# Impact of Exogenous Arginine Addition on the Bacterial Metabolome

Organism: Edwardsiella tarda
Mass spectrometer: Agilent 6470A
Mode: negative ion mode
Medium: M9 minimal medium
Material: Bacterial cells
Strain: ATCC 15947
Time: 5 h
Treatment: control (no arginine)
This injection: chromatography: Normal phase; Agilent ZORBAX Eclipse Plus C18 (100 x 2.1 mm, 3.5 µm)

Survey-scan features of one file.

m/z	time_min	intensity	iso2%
310.9305	7.07	4.4e6	-
505.2181	7.07	3.0e6	-
279.1572	7.07	2.1e6	-
374.9058	7.07	9.9e5	-
573.2057	7.07	8.5e5	-
257.1754	7.08	4.9e6	-
269.2118	7.08	1.8e6	-
222.0764	7.08	1.2e6	-
452.2861	7.08	9.7e5	-
311.1284	7.08	8.8e5	-
519.2698	7.08	5.5e5	-
315.2533	7.09	6.1e5	-
112.9872	7.10	4.3e6	-
451.2825	7.11	4.2e6	-
453.2254	7.11	3.1e6	-
249.1126	7.11	2.9e6	-
112.9632	7.11	8.0e5	-
434.0115	7.11	6.5e5	-
213.1488	7.12	4.4e6	-
281.1363	7.12	1.8e6	-
383.1834	7.12	7.1e5	-
241.1803	7.14	1.3e6	-
543.2955	7.14	1.1e6	-
480.2725	7.14	1.0e6	-
251.2011	7.14	6.5e5	-
436.2543	7.15	2.0e6	-
313.0779	7.15	9.8e5	-
293.1389	7.15	6.9e5	-
112.9890	7.17	8.6e5	-
463.0910	7.17	6.7e5	-
146.9963	7.17	6.1e5	-
464.3036	7.17	5.6e5	-
112.9793	7.17	5.5e5	-
396.2415	7.18	1.1e6	-
287.1213	7.18	9.3e5	-
113.0063	7.18	9.0e5	-
468.2731	7.18	5.7e5	-
208.0970	7.19	9.2e5	-
327.2170	7.20	1.1e6	-
438.2259	7.22	1.1e6	-
263.1437	7.22	8.8e5	-
421.2356	7.23	3.1e6	-
115.8233	7.23	1.1e6	-
462.9638	7.23	8.1e5	-
593.2409	7.23	6.7e5	-
243.1958	7.23	6.4e5	-
803.2209	7.23	6.1e5	-
418.9734	7.24	1.2e6	-
667.2455	7.25	3.1e6	-
115.8208	7.25	2.3e6	-
735.2334	7.25	1.3e6	-
249.9633	7.25	1.0e6	-
116.0714	7.25	5.6e5	-
598.3150	7.25	5.5e5	-
288.0847	7.26	1.4e6	-
277.1802	7.26	1.4e6	-
356.0722	7.26	1.2e6	-
345.1677	7.26	6.2e5	-
334.0903	7.27	1.2e6	-
463.4770	7.28	7.4e5	-
668.2492	7.29	9.7e5	-
463.0912	7.29	8.2e5	-
554.3246	7.29	7.1e5	-
478.2565	7.29	6.0e5	-
521.2404	7.30	1.2e6	-
339.1662	7.30	1.0e6	-
294.9528	7.30	7.4e5	-
185.0771	7.30	6.6e5	-
282.9805	7.30	5.6e5	-
563.2075	7.31	5.5e5	-
132.8665	7.32	1.3e6	-
112.9796	7.32	5.9e5	-
144.9222	7.33	4.2e6	-
112.9892	7.33	1.1e6	-
492.2725	7.34	1.7e6	-
134.8637	7.34	8.4e5	-
320.6481	7.34	5.6e5	-
247.1697	7.36	1.2e6	-
442.8933	7.36	6.4e5	-
482.2878	7.36	2.6e6	-
239.0666	7.36	9.6e5	-
277.1440	7.37	1.7e6	-
329.1752	7.38	2.3e6	-
293.1729	7.38	8.1e5	-
112.9795	7.38	6.2e5	-
452.9223	7.39	5.1e6	-
160.9756	7.39	2.2e6	-
588.8973	7.39	1.9e6	-
271.1911	7.39	1.8e6	-
514.8924	7.39	1.5e6	-
505.2178	7.39	1.2e6	-
173.9251	7.39	1.1e6	-
387.2860	7.39	9.5e5	-
265.1477	7.39	5.9e5	-
378.9178	7.40	3.8e6	-
446.9051	7.40	2.2e6	-
238.9310	7.40	1.6e6	-
494.2879	7.40	1.2e6	-
130.9277	7.40	5.6e5	-
432.3325	7.41	8.6e5	-
298.6533	7.41	7.5e5	-
265.1592	7.42	7.5e5	-
505.2801	7.42	5.5e5	-
215.1644	7.43	2.8e6	-
283.1523	7.43	1.2e6	-
328.7634	7.43	6.2e5	-
464.2023	7.44	4.8e6	-
199.1694	7.44	2.1e6	-
532.1899	7.44	1.5e6	-
600.1777	7.44	7.6e5	-
330.7613	7.44	5.6e5	-
267.1961	7.45	1.8e6	-
145.9223	7.45	5.5e5	-
300.2538	7.46	2.2e6	-
368.2411	7.47	6.7e5	-
549.3305	7.47	5.4e5	-
112.9863	7.48	4.7e6	-
129.0180	7.48	5.7e5	-
175.9583	7.49	7.0e5	-
317.9506	7.52	1.1e6	-
311.2223	7.52	1.0e6	-
724.8731	7.52	5.9e5	-
520.9093	7.53	3.1e6	-
113.0068	7.53	9.8e5	-
304.9135	7.53	5.6e5	-
582.8803	7.54	9.7e5	-
656.8850	7.54	9.3e5	-
269.2119	7.56	5.0e6	-
329.1753	7.56	2.2e6	-
337.1990	7.56	1.3e6	-
269.1543	7.57	2.3e6	-
584.2829	7.57	1.1e6	-
373.0445	7.57	8.5e5	-
450.2706	7.58	4.0e6	-
284.2226	7.58	3.6e6	-
183.1744	7.58	8.2e5	-
404.2645	7.58	6.5e5	-
552.2186	7.59	3.4e6	-
536.2163	7.59	7.7e5	-
642.1884	7.59	7.0e5	-
574.2003	7.59	6.7e5	-
620.2063	7.59	6.4e5	-
116.9196	7.60	5.0e6	-
532.1898	7.61	2.0e6	-
199.1694	7.61	1.3e6	-
465.2617	7.61	1.2e6	-
600.1777	7.62	1.1e6	-
496.1402	7.62	5.8e5	-
463.2996	7.64	5.5e5	-
440.2412	7.65	5.3e6	-
508.2284	7.65	7.3e5	-
300.2538	7.66	2.4e6	-
368.2410	7.66	7.2e5	-
256.1914	7.68	4.4e6	-
453.2617	7.68	2.0e6	-
324.1784	7.68	1.0e6	-
626.1935	7.69	5.2e6	6
522.1556	7.69	2.9e6	8
694.1812	7.69	2.3e6	-
845.4706	7.69	1.2e6	-
762.1688	7.69	1.0e6	-
552.1887	7.69	9.7e5	-
620.1768	7.69	8.2e5	-
830.1566	7.69	6.4e5	-
576.1638	7.69	5.8e5	-
105.5577	7.70	2.4e6	-
480.1891	7.70	2.1e6	28
105.5600	7.70	1.1e6	-
867.4534	7.70	8.0e5	-
548.1767	7.70	6.5e5	-
214.0476	7.70	5.9e5	-
479.0157	7.72	9.9e5	-
478.2564	7.72	9.6e5	-
584.2831	7.73	1.7e6	-
285.2067	7.74	1.0e6	-
368.1472	7.74	9.9e5	-
384.1425	7.74	7.2e5	-
241.1803	7.75	8.4e5	-
362.9403	7.77	7.3e5	-
165.0397	7.78	1.7e6	-
158.9774	7.79	2.2e6	-
339.2145	7.82	2.3e6	-
112.9889	7.83	7.9e5	-
521.2128	7.83	6.7e5	-
410.2307	7.84	3.3e6	-
724.9726	7.84	6.9e5	-
451.2822	7.85	2.9e6	-
423.2503	7.85	7.6e5	-
199.1694	7.86	1.3e6	-
435.1752	7.86	1.3e6	-
548.1771	7.87	9.2e5	-
105.5577	7.88	3.8e6	-
522.1555	7.88	3.5e6	11
845.4708	7.88	2.5e6	-
480.1891	7.88	2.5e6	35
694.1812	7.88	2.4e6	-
867.4529	7.88	1.6e6	-
105.5600	7.88	1.5e6	-
552.1882	7.88	1.1e6	-
196.0370	7.88	8.4e5	-
105.8084	7.88	7.1e5	-
935.4398	7.88	6.9e5	-
620.1758	7.88	6.4e5	-
830.1567	7.88	6.2e5	-
762.1688	7.89	1.2e6	-
589.3613	7.89	9.6e5	-
295.0967	7.89	7.5e5	-
576.1634	7.89	6.4e5	-
889.4966	7.89	6.2e5	-
670.2196	7.90	7.6e5	-
602.2319	7.91	1.8e6	-
512.7895	7.91	6.7e5	-
361.1325	7.95	6.4e5	-
379.1885	7.96	1.4e6	-
276.1599	7.97	1.2e6	-
249.1654	7.98	6.7e5	-
397.1378	8.00	3.4e6	-
385.1273	8.00	1.5e6	-
478.2566	8.00	1.2e6	-
453.1147	8.00	1.1e6	-
331.1334	8.00	6.6e5	-
411.2147	8.01	1.2e6	-
315.1960	8.01	5.8e5	-
410.2307	8.03	5.5e6	-
129.9744	8.03	1.4e6	-
178.9621	8.03	8.7e5	-
416.3376	8.03	7.6e5	-
478.2180	8.03	7.2e5	-
642.4251	8.03	7.1e5	-
339.1206	8.04	5.5e5	-
226.9652	8.06	1.3e6	-
112.9626	8.07	8.1e5	-
589.3617	8.08	1.3e6	-
497.2515	8.12	5.1e6	5
654.2874	8.12	2.6e6	-
518.2493	8.12	2.0e6	-
504.2335	8.12	1.3e6	-
469.1091	8.12	1.0e6	-
722.2750	8.12	6.6e5	-
239.2009	8.12	6.5e5	-
401.1218	8.13	1.6e6	-
365.1396	8.13	1.0e6	-
626.9642	8.13	6.7e5	45
537.0967	8.13	6.4e5	-
417.2853	8.14	5.9e5	-
379.1884	8.15	1.7e6	-
540.2933	8.16	1.2e6	-
642.4253	8.16	8.5e5	-
512.2878	8.17	1.1e6	-
529.1790	8.18	3.0e6	-
597.1669	8.18	1.6e6	-
665.1549	8.18	6.4e5	-
415.1281	8.19	1.0e6	-
563.3090	8.19	7.8e5	-
106.0614	8.20	3.8e6	-
496.2674	8.20	2.1e6	-
481.2687	8.20	9.9e5	-
265.1302	8.21	3.6e6	-
271.2272	8.21	1.9e6	-
840.4424	8.21	9.9e5	-
832.1709	8.21	7.1e5	-
696.1962	8.22	2.8e6	-
448.2448	8.22	1.7e6	-
764.1849	8.22	1.4e6	-
622.1911	8.22	1.3e6	-
550.1915	8.22	9.1e5	-
690.1793	8.22	6.6e5	-
482.2041	8.23	3.7e6	35
128.9484	8.23	2.1e6	-
1007.4584	8.23	1.7e6	-
269.2118	8.23	7.7e5	-
347.1700	8.23	5.6e5	-
939.4714	8.24	4.6e6	-
818.4591	8.24	2.5e6	-
554.2034	8.24	2.2e6	-
578.1789	8.24	1.4e6	-
123.0583	8.24	1.0e6	-
106.1877	8.24	7.2e5	-
1075.4453	8.24	6.9e5	-
1386.7062	8.24	6.3e5	-
1318.7203	8.24	2.6e6	-
509.2215	8.24	1.7e6	-
489.2724	8.24	1.1e6	-
227.1840	8.24	6.1e5	-
690.4006	8.25	6.4e5	-
425.0952	8.26	3.2e6	-
421.8534	8.26	7.1e5	-
212.6262	8.26	9.1e5	-
152.9946	8.26	8.3e5	-
1025.5856	8.26	6.7e5	-
106.3145	8.27	2.8e6	-
134.8932	8.27	1.5e6	-
212.3817	8.27	9.8e5	-
106.3158	8.27	9.4e5	-
212.6315	8.27	6.3e5	-
273.2067	8.27	6.2e5	-
196.0369	8.27	3.0e6	-
212.3751	8.27	2.1e6	-
522.1774	8.27	1.9e6	-
224.8165	8.27	1.1e6	-
140.0104	8.27	9.6e5	-
426.4133	8.27	8.1e5	-
536.2305	8.27	7.0e5	-
106.5647	8.27	6.2e5	-
1296.7383	8.28	5.0e6	28
498.2833	8.28	1.7e6	-
106.5626	8.28	1.0e6	-
466.2561	8.28	9.6e5	-
862.4860	8.28	8.5e5	-
426.6628	8.28	7.1e5	-
537.2939	8.29	1.2e6	-
1320.7276	8.29	6.3e5	-
209.1903	8.29	6.1e5	-
1011.5548	8.29	2.4e6	-
422.6385	8.29	1.8e6	-
427.8855	8.29	1.7e6	-
861.5032	8.29	9.4e5	-
636.2550	8.29	9.3e5	-
933.4546	8.29	5.6e5	-
941.4745	8.29	5.5e5	-
421.6603	8.30	3.0e6	-
426.8571	8.30	2.6e6	-
1037.5706	8.30	6.4e5	-
690.1798	8.30	5.7e5	-
117.9176	8.31	1.3e6	-
608.2945	8.31	1.3e6	-
483.2070	8.31	7.7e5	-
1033.5355	8.31	7.7e5	-
298.6530	8.31	7.3e5	-
561.2243	8.31	3.2e6	-
146.5748	8.31	7.0e5	-
115.8962	8.31	5.4e5	-
529.3022	8.32	1.2e6	-
622.1908	8.32	1.1e6	-
311.1834	8.33	1.5e6	-
654.2868	8.34	2.0e6	-
504.2341	8.34	8.2e5	-
680.3026	8.35	1.5e6	-
589.3263	8.35	1.4e6	-
416.3377	8.35	1.3e6	-
505.2180	8.35	1.2e6	-
544.2654	8.35	1.1e6	-
221.9460	8.35	1.0e6	-
477.2730	8.35	9.9e5	-
579.2690	8.35	5.9e5	-
129.9744	8.36	1.5e6	-
529.1794	8.36	1.3e6	-
446.9046	8.36	1.2e6	-
514.8926	8.36	8.7e5	-
539.2726	8.36	7.7e5	-
597.1670	8.36	6.7e5	-
624.2761	8.36	5.5e5	-
452.9221	8.37	3.6e6	-
117.9272	8.37	3.3e6	-
144.9221	8.37	2.9e6	-
520.9088	8.37	2.3e6	-
540.2937	8.37	1.6e6	-
226.9652	8.37	1.1e6	-
306.9184	8.37	7.6e5	-
526.2781	8.37	5.6e5	-
242.9428	8.38	3.8e6	-
310.9304	8.38	2.2e6	-
378.9174	8.38	2.2e6	-
158.9773	8.38	1.6e6	82
271.2273	8.38	1.1e6	-
102.9554	8.38	8.8e5	-
178.9620	8.38	7.2e5	-
656.8848	8.38	7.2e5	-
238.9309	8.38	6.5e5	-
582.8798	8.38	6.5e5	-
588.8964	8.39	1.3e6	-
607.1846	8.39	8.5e5	-
395.2425	8.40	2.7e6	-
198.9306	8.40	1.5e6	-
552.2930	8.40	1.0e6	-
566.3092	8.40	8.3e5	-
496.2673	8.41	3.9e6	-
481.2679	8.41	1.6e6	-
554.2728	8.41	1.4e6	-
480.2726	8.41	1.3e6	-
512.2878	8.41	1.1e6	-
832.1714	8.41	5.9e5	-
482.2042	8.42	3.0e6	-
696.1967	8.42	2.5e6	-
559.3142	8.42	1.9e6	-
133.9222	8.42	1.4e6	-
586.2365	8.42	9.4e5	-
578.1792	8.42	9.2e5	-
297.2431	8.42	7.2e5	-
562.2287	8.42	6.6e5	-
939.4715	8.43	3.1e6	-
509.2217	8.43	1.7e6	-
554.2035	8.43	1.6e6	-
1007.4588	8.43	1.1e6	-
818.4594	8.43	9.2e5	-
507.2834	8.43	8.6e5	-
123.0583	8.43	7.7e5	-
449.2318	8.43	5.4e5	-
522.2835	8.44	2.1e6	-
1318.7211	8.44	1.1e6	-
